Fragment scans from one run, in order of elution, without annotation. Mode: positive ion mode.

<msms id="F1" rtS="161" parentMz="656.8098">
<mz_array>527.185 581.241 582.244 583.247 584.249 637.303 638.307 639.310 640.313 654.327</mz_array>
<intensity_array>9 18 11 41 14 43 10 100 46 6</intensity_array>
</msms>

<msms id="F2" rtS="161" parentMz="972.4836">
<mz_array>525.178 581.241 582.244 637.302 638.309 654.329 655.334 972.479</mz_array>
<intensity_array>2 17 3 100 31 39 10 25</intensity_array>
</msms>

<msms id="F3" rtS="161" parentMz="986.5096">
<mz_array>525.177 581.240 582.242 637.302 638.307 654.329 655.332 682.361 683.363</mz_array>
<intensity_array>3 24 4 100 20 10 2 46 8</intensity_array>
</msms>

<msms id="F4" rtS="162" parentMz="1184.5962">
<mz_array>119.085 397.200 411.178 531.273 548.298 637.303 654.329 682.359 1184.595</mz_array>
<intensity_array>2 4 2 100 10 13 4 3 46</intensity_array>
</msms>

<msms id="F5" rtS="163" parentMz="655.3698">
<mz_array>337.024 393.086 394.090 525.179 526.183 581.242 582.244 637.304 638.305 639.956</mz_array>
<intensity_array>4 4 3 7 15 17 55 11 100 4</intensity_array>
</msms>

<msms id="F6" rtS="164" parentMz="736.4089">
<mz_array>100.112 337.023 393.084 394.088 525.178 526.181 581.240 582.243 638.306 736.407</mz_array>
<intensity_array>7 8 7 6 11 29 18 81 38 100</intensity_array>
</msms>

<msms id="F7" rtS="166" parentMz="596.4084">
<mz_array>137.059 403.357 468.361 543.366 543.478 561.486 569.230 578.485 579.500 596.415</mz_array>
<intensity_array>25 87 8 20 17 53 58 9 12 100</intensity_array>
</msms>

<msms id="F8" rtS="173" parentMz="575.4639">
<mz_array>119.085 263.127 307.115 377.091 397.201 411.182 433.152 531.273 557.454 575.463</mz_array>
<intensity_array>7 8 4 7 13 8 16 100 18 60</intensity_array>
</msms>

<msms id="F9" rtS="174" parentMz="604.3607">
<mz_array>74.098 323.276 324.283 433.154 531.271 557.449 557.468 575.323 575.465 604.361</mz_array>
<intensity_array>13 27 23 17 51 15 18 27 100 93</intensity_array>
</msms>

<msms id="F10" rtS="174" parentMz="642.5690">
<mz_array>245.226 263.236 281.247 299.257 317.268 579.501 604.371 604.514 625.489 642.564</mz_array>
<intensity_array>4 10 18 28 21 4 5 6 20 100</intensity_array>
</msms>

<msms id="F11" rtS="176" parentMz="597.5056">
<mz_array>59.062 184.072 299.256 317.269 455.132 520.375 538.385 544.478 562.488 579.500</mz_array>
<intensity_array>44 13 12 9 15 13 100 9 33 13</intensity_array>
</msms>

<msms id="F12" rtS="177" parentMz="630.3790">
<mz_array>100.112 119.085 339.250 397.202 531.272 619.386 619.489 630.377</mz_array>
<intensity_array>4 4 15 2 12 3 100 26</intensity_array>
</msms>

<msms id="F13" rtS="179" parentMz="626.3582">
<mz_array>88.113 159.080 167.069 433.365 465.393 539.254 566.311 609.398 609.514 626.359</mz_array>
<intensity_array>17 1 2 14 12 2 1 9 1 100</intensity_array>
</msms>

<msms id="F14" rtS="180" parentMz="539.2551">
<mz_array>149.022 159.079 175.015 184.076 231.076 391.284 522.413 522.431 536.404 539.257</mz_array>
<intensity_array>5 23 7 10 5 9 6 5 100 48</intensity_array>
</msms>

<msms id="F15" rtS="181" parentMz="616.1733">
<mz_array>151.075 281.246 417.373 482.372 557.162 557.381 581.503 599.516 610.429 616.176</mz_array>
<intensity_array>19 8 69 16 9 22 8 11 85 100</intensity_array>
</msms>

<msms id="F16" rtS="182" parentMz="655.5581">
<mz_array>59.062 525.179 526.181 581.242 582.245 619.292 620.304 637.304 638.308 655.560</mz_array>
<intensity_array>6 14 8 59 35 4 4 97 100 38</intensity_array>
</msms>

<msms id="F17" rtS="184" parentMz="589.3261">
<mz_array>59.063 119.086 263.128 307.118 397.204 411.179 531.274 576.332 576.467 589.326</mz_array>
<intensity_array>44 3 6 1 6 3 50 15 1 100</intensity_array>
</msms>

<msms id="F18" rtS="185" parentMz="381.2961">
<mz_array>157.100 185.097 239.140 284.152 284.295 284.324 339.213 381.296</mz_array>
<intensity_array>3 5 4 4 100 3 3 74</intensity_array>
</msms>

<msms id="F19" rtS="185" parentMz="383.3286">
<mz_array>131.086 157.099 284.295 341.233 359.243 381.202 381.230 381.275 381.294 383.329</mz_array>
<intensity_array>3 3 11 8 3 4 5 5 31 100</intensity_array>
</msms>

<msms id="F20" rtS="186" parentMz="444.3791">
<mz_array>59.062 244.191 250.179 311.294 342.234 383.329 408.310 431.334 431.381 444.378</mz_array>
<intensity_array>100 6 6 9 6 7 10 8 57 71</intensity_array>
</msms>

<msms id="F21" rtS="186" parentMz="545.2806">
<mz_array>183.039 229.001 435.166 473.357 493.412 510.355 510.390 510.435 510.459 545.278</mz_array>
<intensity_array>20 38 100 22 31 28 37 23 15 43</intensity_array>
</msms>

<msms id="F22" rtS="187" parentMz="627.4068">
<mz_array>219.173 531.272 573.322 610.382 610.405 618.176 618.341 618.371 618.476 627.411</mz_array>
<intensity_array>100 8 3 7 3 7 6 18 51 54</intensity_array>
</msms>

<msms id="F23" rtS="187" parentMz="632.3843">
<mz_array>219.174 414.202 432.389 435.172 587.328 618.336 618.476 627.343 627.409 627.489</mz_array>
<intensity_array>100 6 6 7 9 7 15 6 71 15</intensity_array>
</msms>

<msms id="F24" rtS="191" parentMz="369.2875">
<mz_array>253.250 271.262 327.288 345.300 351.306 362.326 369.288</mz_array>
<intensity_array>9 4 51 19 3 3 100</intensity_array>
</msms>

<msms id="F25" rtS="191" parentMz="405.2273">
<mz_array>149.022 167.032 279.154 323.221 327.301 341.235 359.244 369.289 391.277 405.230</mz_array>
<intensity_array>100 10 10 13 13 37 22 31 15 21</intensity_array>
</msms>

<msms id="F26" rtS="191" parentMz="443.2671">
<mz_array>309.208 323.225 327.220 341.235 345.228 359.246 369.291 383.243 401.255 443.267</mz_array>
<intensity_array>6 13 35 100 34 58 6 20 11 48</intensity_array>
</msms>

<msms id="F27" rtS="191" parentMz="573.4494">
<mz_array>327.218 341.234 345.231 359.247 383.245 383.284 401.292 443.267 443.341 573.444</mz_array>
<intensity_array>29 70 22 44 11 6 7 28 7 100</intensity_array>
</msms>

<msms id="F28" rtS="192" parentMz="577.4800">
<mz_array>341.237 359.246 405.372 443.267 443.335 541.456 559.471 573.312 573.446 577.475</mz_array>
<intensity_array>12 11 9 6 11 6 32 8 100 69</intensity_array>
</msms>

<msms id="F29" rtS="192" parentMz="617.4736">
<mz_array>203.142 219.173 337.234 524.309 580.370 597.397 597.443 617.471</mz_array>
<intensity_array>5 100 3 2 4 37 7 42</intensity_array>
</msms>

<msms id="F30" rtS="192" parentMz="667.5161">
<mz_array>219.172 327.220 341.235 345.231 359.246 597.394 607.494 617.176 617.470 667.515</mz_array>
<intensity_array>5 10 11 6 7 4 14 8 27 100</intensity_array>
</msms>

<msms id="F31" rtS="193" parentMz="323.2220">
<mz_array>56.966 72.969 127.083 203.094 323.221</mz_array>
<intensity_array>16 2 3 10 100</intensity_array>
</msms>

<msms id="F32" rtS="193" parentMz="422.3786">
<mz_array>133.085 177.112 195.120 301.140 341.237 359.247 401.298 405.356 413.265 422.377</mz_array>
<intensity_array>4 4 6 9 10 9 5 38 100 24</intensity_array>
</msms>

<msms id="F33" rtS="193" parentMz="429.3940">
<mz_array>165.089 195.124 281.250 341.235 363.277 383.270 383.327 405.356 413.264 422.372</mz_array>
<intensity_array>15 7 7 10 14 12 22 96 100 45</intensity_array>
</msms>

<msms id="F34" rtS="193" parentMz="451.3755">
<mz_array>389.263 405.345 405.361 413.261 422.375 429.241 429.263 429.318 429.352 451.373</mz_array>
<intensity_array>4 2 6 10 6 5 3 11 7 100</intensity_array>
</msms>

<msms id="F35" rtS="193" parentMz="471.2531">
<mz_array>369.284 413.273 429.324 449.936 451.286 451.321 451.373 454.399 469.748 471.253</mz_array>
<intensity_array>2 3 14 2 7 2 67 4 4 100</intensity_array>
</msms>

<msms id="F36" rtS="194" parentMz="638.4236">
<mz_array>59.062 341.237 359.245 562.422 593.368 602.354 602.483 607.404 607.501 638.424</mz_array>
<intensity_array>21 15 11 7 9 100 11 9 13 39</intensity_array>
</msms>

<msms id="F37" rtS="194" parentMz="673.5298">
<mz_array>329.242 367.282 389.264 562.421 593.358 602.356 602.483 638.307 638.423 673.533</mz_array>
<intensity_array>100 14 5 4 3 14 4 4 15 59</intensity_array>
</msms>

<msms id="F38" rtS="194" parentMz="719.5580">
<mz_array>329.242 367.282 389.268 602.355 638.424 673.424 673.471 673.534 717.231 719.559</mz_array>
<intensity_array>23 4 1 2 2 1 1 13 1 100</intensity_array>
</msms>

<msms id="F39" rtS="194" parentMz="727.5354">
<mz_array>327.220 341.237 345.229 383.248 443.266 607.496 667.516 685.525 719.561 727.538</mz_array>
<intensity_array>6 4 4 4 21 7 100 3 64 10</intensity_array>
</msms>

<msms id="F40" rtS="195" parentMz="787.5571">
<mz_array>327.219 345.232 383.248 401.258 443.267 607.492 667.517 719.561 727.536 787.556</mz_array>
<intensity_array>16 14 10 7 75 7 100 20 27 65</intensity_array>
</msms>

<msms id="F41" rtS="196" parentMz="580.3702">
<mz_array>184.072 219.173 381.222 381.296 506.364 524.367 527.473 544.479 545.489 562.490</mz_array>
<intensity_array>31 82 9 52 15 100 10 11 27 54</intensity_array>
</msms>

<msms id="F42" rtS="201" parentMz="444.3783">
<mz_array>59.062 149.023 236.162 250.177 266.172 362.309 391.285 408.249 408.306 444.378</mz_array>
<intensity_array>100 25 13 25 8 9 16 5 14 94</intensity_array>
</msms>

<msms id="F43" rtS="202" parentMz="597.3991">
<mz_array>184.073 219.174 319.224 534.390 544.479 552.399 562.490 580.372 580.499 597.400</mz_array>
<intensity_array>8 100 2 5 2 63 6 6 3 52</intensity_array>
</msms>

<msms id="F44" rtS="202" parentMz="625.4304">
<mz_array>219.173 552.402 562.476 562.498 580.367 580.497 597.398 597.442 597.510 625.428</mz_array>
<intensity_array>93 18 4 10 7 6 54 19 4 100</intensity_array>
</msms>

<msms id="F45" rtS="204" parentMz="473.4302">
<mz_array>59.063 88.112 149.023 279.160 371.250 391.283 413.265 419.316 436.344 473.430</mz_array>
<intensity_array>10 47 36 11 17 81 39 9 100 25</intensity_array>
</msms>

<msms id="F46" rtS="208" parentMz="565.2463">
<mz_array>59.063 215.143 223.051 279.111 335.177 429.242 429.335 453.116 509.189 565.246</mz_array>
<intensity_array>5 6 6 14 9 26 21 8 69 100</intensity_array>
</msms>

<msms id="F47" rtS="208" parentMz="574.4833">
<mz_array>223.051 277.217 279.231 453.114 460.353 509.186 539.441 557.454 565.241 565.409</mz_array>
<intensity_array>20 15 26 15 18 33 19 100 49 13</intensity_array>
</msms>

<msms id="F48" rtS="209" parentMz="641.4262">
<mz_array>219.174 337.021 353.189 458.397 581.274 582.390 637.304 637.336 637.427 641.426</mz_array>
<intensity_array>100 6 11 4 27 5 97 94 10 69</intensity_array>
</msms>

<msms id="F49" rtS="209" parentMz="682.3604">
<mz_array>353.186 525.212 531.278 581.246 581.274 637.340 659.291 665.340 677.291 682.361</mz_array>
<intensity_array>1 1 1 1 3 20 26 3 3 100</intensity_array>
</msms>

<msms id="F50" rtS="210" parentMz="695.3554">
<mz_array>59.062 353.192 580.533 581.278 635.445 637.336 665.342 682.361 682.448 695.356</mz_array>
<intensity_array>10 1 3 2 1 17 2 56 2 100</intensity_array>
</msms>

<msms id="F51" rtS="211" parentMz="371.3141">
<mz_array>111.042 129.053 147.066 259.188 261.218 317.281 334.269 334.308 354.339 371.309</mz_array>
<intensity_array>17 37 24 17 14 46 23 100 16 79</intensity_array>
</msms>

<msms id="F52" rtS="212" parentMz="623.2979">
<mz_array>59.062 279.232 280.239 413.265 490.255 490.354 490.382 490.397 490.426 623.299</mz_array>
<intensity_array>18 5 10 32 5 6 6 9 11 100</intensity_array>
</msms>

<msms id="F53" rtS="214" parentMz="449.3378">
<mz_array>59.062 149.023 153.126 167.036 279.161 391.282 436.338 449.336</mz_array>
<intensity_array>100 24 2 5 4 39 45 59</intensity_array>
</msms>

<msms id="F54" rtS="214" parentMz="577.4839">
<mz_array>119.085 120.088 398.205 436.342 449.333 449.362 532.276 559.465 560.468 577.480</mz_array>
<intensity_array>28 10 11 16 20 10 100 32 13 63</intensity_array>
</msms>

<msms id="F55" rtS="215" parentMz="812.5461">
<mz_array>184.073 629.472 753.463 772.545 790.554 794.530 812.538</mz_array>
<intensity_array>24 9 12 24 100 3 100</intensity_array>
</msms>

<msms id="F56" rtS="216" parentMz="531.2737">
<mz_array>119.085 133.066 251.053 307.112 363.169 397.199 475.289 478.389 492.406 531.272</mz_array>
<intensity_array>74 22 6 7 16 13 7 28 29 100</intensity_array>
</msms>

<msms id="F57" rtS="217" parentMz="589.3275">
<mz_array>59.062 263.125 397.199 411.181 531.270 541.458 559.464 576.333 576.481 589.322</mz_array>
<intensity_array>26 4 11 3 65 3 9 32 7 100</intensity_array>
</msms>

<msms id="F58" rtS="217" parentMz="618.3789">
<mz_array>88.113 228.271 531.269 576.326 589.325 589.407 589.432 589.476 589.533 618.378</mz_array>
<intensity_array>27 6 31 12 88 8 4 14 7 100</intensity_array>
</msms>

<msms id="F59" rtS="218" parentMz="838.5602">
<mz_array>184.073 788.541 820.549 838.553</mz_array>
<intensity_array>20 51 16 100</intensity_array>
</msms>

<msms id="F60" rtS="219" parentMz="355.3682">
<mz_array>255.135 310.228 310.310 324.320 331.217 332.291 338.229 338.305 338.338 355.369</mz_array>
<intensity_array>5 4 15 7 8 100 8 6 4 63</intensity_array>
</msms>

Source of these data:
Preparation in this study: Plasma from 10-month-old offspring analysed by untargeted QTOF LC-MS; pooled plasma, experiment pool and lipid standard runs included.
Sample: run type: pooled QC
Study: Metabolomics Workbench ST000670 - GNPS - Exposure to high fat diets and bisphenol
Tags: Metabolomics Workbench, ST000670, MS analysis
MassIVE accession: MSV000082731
